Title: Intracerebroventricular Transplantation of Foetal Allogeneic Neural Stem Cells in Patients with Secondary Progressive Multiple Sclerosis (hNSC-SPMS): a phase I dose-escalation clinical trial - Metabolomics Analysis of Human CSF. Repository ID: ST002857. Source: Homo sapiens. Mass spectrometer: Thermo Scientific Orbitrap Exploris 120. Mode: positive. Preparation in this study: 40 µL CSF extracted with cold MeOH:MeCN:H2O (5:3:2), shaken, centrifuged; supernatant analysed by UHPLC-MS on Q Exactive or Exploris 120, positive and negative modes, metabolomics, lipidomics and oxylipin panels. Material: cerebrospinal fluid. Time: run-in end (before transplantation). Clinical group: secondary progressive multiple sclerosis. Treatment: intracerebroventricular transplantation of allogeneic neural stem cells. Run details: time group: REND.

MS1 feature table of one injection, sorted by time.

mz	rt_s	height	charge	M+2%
206.820	47	1.5e5	-	-
324.735	47	1.2e5	-	-
316.939	47	8.3e4	-	-
281.922	47	6.5e4	-	-
190.967	47	6.1e4	-	-
189.888	47	1.1e5	-	-
304.912	48	7.1e4	-	-
182.948	48	4.6e4	-	-
131.930	48	5.9e5	-	-
170.961	48	2.1e5	-	-
298.829	48	7.9e4	-	-
173.957	48	7.6e4	-	-
300.826	48	6.9e4	-	-
163.956	48	5.6e4	-	-
149.940	48	4.6e5	-	-
133.927	48	1.8e5	-	-
151.937	48	1.6e5	-	-
175.954	48	4.4e4	-	-
119.029	49	5.5e4	-	-
99.010	49	1.8e5	-	-
106.022	49	5.0e4	-	-
155.993	49	4.8e4	-	-
127.979	49	4.7e5	-	-
94.045	49	1.8e5	-	-
169.006	49	1.3e5	-	-
73.532	49	1.2e5	-	-
168.983	49	8.3e4	-	-
308.858	49	7.2e4	-	-
171.959	49	6.4e4	-	-
234.957	49	5.6e4	-	-
119.523	49	5.4e4	-	-
313.012	49	5.3e4	-	-
121.966	49	5.0e4	-	-
82.537	49	6.3e5	-	-
105.520	49	4.6e5	-	-
145.990	49	2.6e5	-	-
90.507	49	2.3e5	-	-
102.034	49	1.4e5	-	-
157.010	49	1.2e5	-	-
151.035	49	1.0e5	-	-
111.519	49	9.6e4	-	-
119.029	49	7.2e4	-	-
212.043	49	6.1e4	-	-
110.542	49	5.0e4	-	-
117.530	49	4.8e4	-	-
120.024	49	4.6e4	-	-
134.039	50	8.4e4	-	-
143.040	50	7.7e4	-	-
150.020	50	6.0e4	-	-
211.941	50	5.3e4	-	-
318.887	50	4.8e4	-	-
280.996	50	4.5e4	-	-
108.015	50	2.3e5	-	-
182.029	50	8.7e4	-	-
310.855	50	5.5e4	-	-
214.004	50	5.2e4	-	-
178.991	50	4.7e4	-	-
271.985	50	1.4e5	-	-
137.988	50	8.9e4	-	-
138.512	50	5.1e4	-	-
353.266	50	7.0e4	-	-
98.016	50	6.3e4	-	-
296.038	50	5.2e4	-	-
109.522	51	5.3e4	-	-
185.983	51	6.4e4	-	-
106.520	51	5.9e4	-	-
142.966	51	5.5e4	-	-
87.506	51	4.6e4	-	-
186.993	52	1.6e5	-	-
190.987	52	1.2e5	-	-
98.984	52	7.4e4	-	-
170.982	52	6.7e4	-	-
173.985	52	1.0e5	-	-
126.972	52	9.6e4	-	-
114.972	52	7.2e4	-	-
508.189	52	6.6e4	-	-
224.067	52	5.9e4	-	-
140.996	52	5.7e4	-	-
99.514	53	4.6e4	-	-
158.961	53	1.7e5	-	-
128.951	53	5.7e4	-	-
204.123	53	3.8e5	-	-
186.956	53	5.8e4	-	-
293.209	53	4.6e4	-	-
173.042	53	2.2e5	-	-
234.947	53	4.9e4	-	-
113.528	53	4.5e4	-	-
230.982	54	8.3e4	-	-
144.957	54	4.6e4	-	-
140.987	54	9.9e4	-	-
224.128	54	7.7e4	-	-
133.032	54	1.5e5	-	-
148.043	54	1.0e5	-	-
284.134	54	8.6e4	-	-
163.123	54	7.4e4	-	-
256.030	54	6.3e4	-	-
338.986	54	5.7e4	-	-
147.029	54	7.6e5	-	-
175.024	54	7.5e5	-	-
285.985	54	6.4e5	-	-
